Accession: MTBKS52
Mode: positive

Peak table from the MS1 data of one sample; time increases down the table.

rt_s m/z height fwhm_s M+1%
864 494.476 1.2e1 7 -
864 223.991 2.2e1 4 -
865 355.284 1.9e1 7 -
865 156.994 1.3e1 7 -
865 291.892 1.0e1 3 -
865 167.985 9.1e0 6 -
866 245.886 2.5e1 4 -
866 613.212 1.3e1 2 -
866 128.954 9.1e0 4 -
866 140.996 4.3e1 4 -
866 454.446 1.0e1 4 -
866 540.556 1.0e1 5 -
867 113.967 1.7e1 20 -
867 608.621 1.4e1 9 -
867 552.552 1.2e1 5 -
867 550.537 1.0e1 6 -
867 590.559 9.1e0 7 -
867 545.369 1.2e1 5 -
867 244.885 1.1e1 6 -
868 142.993 2.4e1 7 -
868 113.516 1.1e1 4 -
868 337.274 9.1e0 4 -
869 468.455 1.5e1 13 -
869 117.962 1.4e1 6 -
869 508.492 1.0e1 8 -
869 256.919 1.3e1 6 -
869 548.518 1.2e1 5 -
870 496.485 1.5e1 4 -
870 541.175 1.2e1 5 -
870 507.468 9.6e0 3 -
871 142.992 2.4e1 7 -
871 241.883 2.2e1 7 -
871 518.481 1.3e1 5 -
871 144.986 1.7e1 9 -
871 156.990 1.1e1 7 -
872 182.967 4.5e1 25 -
872 140.994 4.2e1 3 -
872 186.981 3.6e1 4 -
872 100.956 1.1e1 5 -
872 638.655 9.1e0 4 -
872 480.453 1.7e1 6 -
872 492.463 1.5e1 4 -
872 510.498 1.2e1 4 -
872 662.632 1.1e1 4 -
873 520.488 1.7e1 4 -
873 468.448 1.4e1 9 -
873 552.563 1.4e1 5 -
873 244.883 9.1e0 4 -
874 140.998 4.5e1 8 -
874 101.009 1.4e1 6 -
874 313.911 1.2e1 5 -
874 540.202 1.1e1 4 -
874 578.551 1.4e1 5 -
874 566.554 1.3e1 8 -
874 590.575 1.2e1 5 -
874 290.614 1.1e1 5 -
875 101.069 2.2e1 8 -
875 522.500 1.3e1 5 -
875 290.608 1.4e1 7 -
875 532.502 1.1e1 5 -
875 610.644 1.0e1 6 -
876 592.580 1.8e1 4 -
876 137.967 1.7e1 2 -
876 141.983 4.7e1 9 -
876 536.514 1.1e1 13 -
877 492.454 1.2e1 5 -
877 536.197 9.4e0 4 -
877 270.096 5.2e1 8 -
877 302.977 1.5e1 4 -
877 538.537 1.3e1 7 -
878 467.279 1.7e1 6 -
878 509.489 1.0e1 5 -
878 541.198 3.0e1 7 40
878 482.478 2.2e1 7 -
878 483.277 1.4e1 8 -
878 578.572 1.4e1 3 -
878 618.596 1.3e1 7 -
878 588.561 1.1e1 5 -
878 685.139 1.0e1 4 -
879 659.295 2.9e1 3 -
879 510.493 1.6e1 3 -
879 102.129 1.0e1 8 -
880 562.533 1.6e1 5 -
880 540.550 1.5e1 6 -
880 158.960 1.3e1 5 -
880 114.013 1.3e1 6 -
880 527.243 1.3e1 5 -
880 291.889 1.0e1 9 -
880 614.553 9.2e0 4 -
880 182.964 3.6e1 5 -
880 518.482 1.6e1 7 -
880 313.280 1.5e1 5 -
880 413.292 1.5e1 7 -
880 567.575 1.1e1 9 -
881 448.250 3.9e1 9 -
881 580.586 2.1e1 10 -
881 536.518 1.3e1 5 -
881 650.655 1.1e1 3 -
881 506.471 2.3e1 12 -
881 606.598 1.6e1 9 -
881 244.888 1.3e1 4 -
882 223.990 3.4e1 13 -
882 494.474 2.1e1 6 -
882 312.266 1.4e1 6 -
882 555.567 1.1e1 7 -
883 271.096 2.2e1 6 -
883 590.577 1.5e1 7 -
883 595.610 1.5e1 6 -
883 466.444 1.2e1 7 -
883 578.207 1.1e1 7 -
883 569.584 1.1e1 5 -
883 433.235 1.1e1 7 -
883 284.914 3.7e1 14 -
883 541.189 3.3e1 10 -
883 566.563 2.0e1 8 -
883 290.610 1.6e1 6 -
883 532.485 1.6e1 3 -
883 666.691 1.4e1 6 -
884 524.520 2.3e1 3 -
884 564.552 2.3e1 4 -
884 660.641 1.3e1 7 -
884 662.663 1.3e1 3 -
885 182.967 3.9e1 4 -
885 608.624 2.4e1 8 -
885 492.454 1.7e1 7 -
885 636.641 1.6e1 9 -
886 448.259 3.4e1 5 -
886 115.969 2.5e1 9 -
886 632.622 1.3e1 3 -
886 561.520 1.2e1 6 -
886 223.992 3.4e1 9 -
886 674.676 1.2e1 4 -
887 546.503 2.0e1 14 -
887 284.915 3.3e1 3 -
887 541.202 2.8e1 4 -
887 494.476 2.1e1 5 -
887 537.200 1.2e1 6 -
887 470.476 1.0e1 9 -
888 241.888 2.1e1 12 -
888 286.907 2.0e1 7 -
888 622.640 2.0e1 4 -
888 582.598 1.9e1 4 -
888 579.550 9.1e0 4 -
888 606.595 2.1e1 4 -
888 538.531 2.1e1 4 -
888 567.573 1.2e1 7 -
889 186.985 3.9e1 8 -
889 563.530 1.5e1 7 -
889 466.427 1.4e1 6 -
889 507.472 1.2e1 12 -
889 290.610 1.0e1 5 -
890 676.657 1.4e1 5 -
891 564.545 2.0e1 5 -
891 607.610 1.3e1 6 -
891 291.898 1.2e1 7 -
891 224.988 1.1e1 7 -
891 608.603 1.8e1 3 -
891 662.670 1.5e1 5 -
891 537.521 1.2e1 5 -
892 282.281 3.2e1 3 -
892 498.509 1.1e1 3 -
892 596.615 1.6e1 5 -
892 158.962 1.4e1 6 -
892 588.555 1.2e1 3 -
892 100.956 9.1e0 5 -
892 867.552 9.1e0 6 -
893 550.534 2.6e1 11 -
893 165.992 2.5e1 16 -
893 566.573 2.1e1 5 -
893 512.525 2.0e1 3 -
893 622.636 1.9e1 3 -
893 602.578 1.7e1 3 -
893 650.674 1.7e1 8 -
893 715.205 1.6e1 3 -
893 508.276 1.4e1 4 -
893 258.906 1.2e1 5 -
893 735.488 1.2e1 5 -
893 575.545 1.0e1 4 -
893 186.981 5.2e1 19 -
893 647.440 2.3e1 4 -
893 546.512 2.2e1 5 -
893 618.604 2.1e1 2 -
893 558.489 1.8e1 4 -
893 533.494 1.6e1 5 -
893 137.967 1.5e1 4 -
894 223.989 3.7e1 5 -
894 564.556 2.3e1 4 -
894 572.522 1.2e1 9 -
894 636.644 2.4e1 10 -
894 138.974 1.7e1 6 -
894 484.482 1.5e1 5 -
894 630.601 1.4e1 5 -
894 589.538 1.2e1 6 -
894 183.965 1.1e1 4 -
895 144.982 2.9e1 9 -
895 158.966 2.1e1 6 -
895 543.202 1.8e1 6 -
895 595.605 1.0e1 5 -
895 686.510 1.0e1 4 -
896 604.580 2.5e1 10 57
896 662.658 2.2e1 9 -
896 285.910 1.8e1 8 -
896 485.287 1.7e1 4 -
896 124.964 1.0e1 3 -
896 167.993 9.1e0 5 -
896 577.541 9.1e0 4 -
896 142.991 3.5e1 4 -
896 245.883 3.4e1 4 -
896 566.564 2.7e1 8 -
896 610.622 2.6e1 5 -
896 616.583 1.6e1 10 -
897 554.556 2.3e1 5 -
897 494.476 2.1e1 5 -
897 302.979 1.9e1 3 -
897 480.451 1.7e1 4 -
897 576.538 2.3e1 6 -
897 603.573 1.2e1 8 -
897 185.994 1.1e1 4 -
898 560.517 3.5e1 9 -
898 117.961 2.6e1 6 -
898 482.468 2.2e1 7 -
898 642.485 1.9e1 5 -
898 556.578 1.1e1 4 -
899 662.671 2.3e1 5 -
899 618.602 2.9e1 9 -
899 534.498 2.6e1 4 -
899 650.669 1.8e1 4 -
899 664.654 1.7e1 6 -
899 678.671 1.2e1 4 -
900 142.994 3.5e1 3 -
900 520.486 2.9e1 18 -
900 510.507 2.7e1 4 -
900 313.916 1.6e1 5 -
900 246.883 1.3e1 7 -
900 207.018 1.1e1 7 -
900 554.568 3.1e1 5 -
900 590.557 2.6e1 7 -
900 532.487 2.1e1 3 -
900 244.889 1.9e1 8 -
900 539.541 1.7e1 4 -
900 551.528 1.6e1 4 -
900 680.703 1.3e1 6 -
900 688.674 1.1e1 5 -
900 582.233 1.0e1 4 -
901 508.485 3.2e1 15 50
901 622.630 3.1e1 7 -
901 635.628 1.8e1 3 -
901 558.505 1.5e1 4 -
901 523.498 1.0e1 6 -
901 991.541 9.1e0 4 -
901 592.582 3.0e1 24 -
901 492.459 1.6e1 3 -
901 623.641 1.3e1 7 -
901 652.683 1.1e1 5 -
901 273.169 1.0e1 6 -
902 550.535 3.5e1 9 -
902 590.571 3.2e1 5 -
902 574.539 2.5e1 6 -
902 467.277 2.5e1 6 -
902 546.498 2.4e1 7 -
902 505.257 2.3e1 3 -
902 598.455 2.1e1 9 -
902 140.964 1.8e1 3 -
902 676.667 1.7e1 6 -
902 183.960 1.6e1 5 -
902 454.434 1.4e1 3 -
902 603.409 3.3e1 5 -
902 646.639 2.6e1 7 -
902 638.658 1.9e1 5 -
902 103.960 1.5e1 8 -
903 142.991 4.1e1 10 -
903 567.581 1.7e1 4 -
903 600.544 1.4e1 6 -
903 608.612 3.1e1 10 -
903 605.576 1.7e1 2 -
903 495.468 1.7e1 4 -
903 124.963 1.3e1 3 -
904 578.564 3.8e1 3 -
904 621.623 2.2e1 5 -
904 614.569 1.7e1 4 -
904 641.140 1.2e1 3 -
904 576.549 3.4e1 11 -
904 453.789 2.9e1 9 -
904 496.484 2.9e1 8 -
904 138.980 2.8e1 10 -
904 156.993 2.4e1 15 -
904 607.614 2.2e1 3 -
904 468.451 1.8e1 3 -
904 113.517 1.8e1 13 -
904 674.660 1.7e1 4 -
904 553.543 1.6e1 6 -
904 492.453 1.5e1 3 -
904 102.508 1.3e1 7 -
905 548.521 3.2e1 8 -
905 117.960 2.7e1 7 -
905 596.610 2.6e1 5 -
905 518.471 2.1e1 4 -
905 137.968 2.0e1 3 -
905 542.220 2.0e1 7 82
905 610.637 1.9e1 6 -
905 649.639 1.6e1 4 -
905 466.426 1.5e1 6 -
905 304.968 1.1e1 6 -
905 187.979 1.1e1 7 -
905 590.565 3.2e1 4 -
905 510.402 2.7e1 10 -
905 478.444 1.2e1 9 -
906 602.578 2.5e1 4 -
906 563.539 1.6e1 5 -
906 113.964 3.2e1 4 -
906 588.545 2.3e1 7 -
906 537.522 2.0e1 12 -
906 511.501 1.8e1 4 -
906 163.992 1.4e1 10 -
907 559.379 4.5e1 9 -
907 560.521 3.0e1 7 -
907 506.475 2.7e1 7 -
907 146.980 2.5e1 6 -
907 535.505 1.9e1 9 -
907 147.953 1.6e1 4 -
907 593.583 1.5e1 5 -
907 539.532 1.8e1 8 -
907 628.579 1.7e1 7 -
907 547.499 1.5e1 6 -
907 101.963 1.4e1 7 -
908 554.566 3.3e1 3 -
908 114.017 3.1e1 5 -
908 494.476 2.6e1 4 -
908 286.907 2.5e1 18 -
908 244.890 1.9e1 4 -
908 600.539 1.5e1 6 -
908 513.514 1.2e1 4 -
908 111.775 1.2e1 3 -
908 580.581 4.4e1 13 -
908 245.875 3.4e1 5 -
908 559.390 3.3e1 8 -
908 596.622 2.1e1 3 -
908 124.967 1.8e1 10 -
908 605.583 1.8e1 5 -
908 338.341 1.5e1 8 -
908 109.518 1.4e1 11 -
908 589.560 1.2e1 9 -
909 110.018 4.5e1 51 -
909 536.522 3.6e1 12 -
909 728.690 1.2e1 4 -
909 454.446 1.2e1 6 -
909 556.593 1.0e1 4 -
909 101.009 3.8e1 40 -
909 526.533 3.2e1 7 29
909 484.487 2.2e1 12 -
909 494.814 2.1e1 7 -
909 563.528 2.1e1 5 -
909 715.204 2.1e1 6 53
909 482.471 2.1e1 8 -
909 467.272 2.0e1 3 -
909 586.553 1.9e1 6 -
909 672.655 1.6e1 5 -
909 521.492 1.6e1 6 -
909 691.468 1.1e1 4 -
909 285.914 1.1e1 6 -
909 505.250 1.1e1 4 -
909 701.671 9.4e0 12 -
910 141.957 4.6e1 11 -
910 508.266 3.5e1 3 -
910 622.630 3.2e1 5 -
910 302.971 2.4e1 3 -
910 509.490 2.2e1 5 -
910 644.622 2.2e1 7 -
910 492.448 2.0e1 8 -
910 561.512 1.6e1 6 -
910 103.960 1.3e1 4 -
910 598.646 1.2e1 8 -
910 490.433 9.1e0 5 -
910 548.515 4.1e1 9 -
910 620.616 3.1e1 7 -
910 256.915 3.0e1 12 -
910 610.630 2.9e1 10 -
910 244.884 2.2e1 4 -
910 572.519 2.2e1 12 -
910 658.623 2.0e1 6 -
910 626.646 1.5e1 5 -
911 524.511 3.9e1 8 -
911 540.559 3.6e1 3 -
911 568.581 3.3e1 5 -
911 582.593 2.8e1 5 -
911 547.494 1.7e1 3 -
911 500.517 1.3e1 7 -
911 229.141 1.2e1 3 -
911 284.911 5.1e1 25 -
911 144.983 5.1e1 15 -
911 142.990 3.8e1 4 -
911 498.494 2.5e1 4 -
911 687.667 9.6e0 6 -
912 566.562 4.4e1 4 44
912 522.500 4.2e1 3 -
912 602.567 3.7e1 3 -
912 574.542 2.6e1 6 -
912 660.635 2.5e1 9 -
912 413.273 2.3e1 8 -
912 156.991 2.2e1 9 -
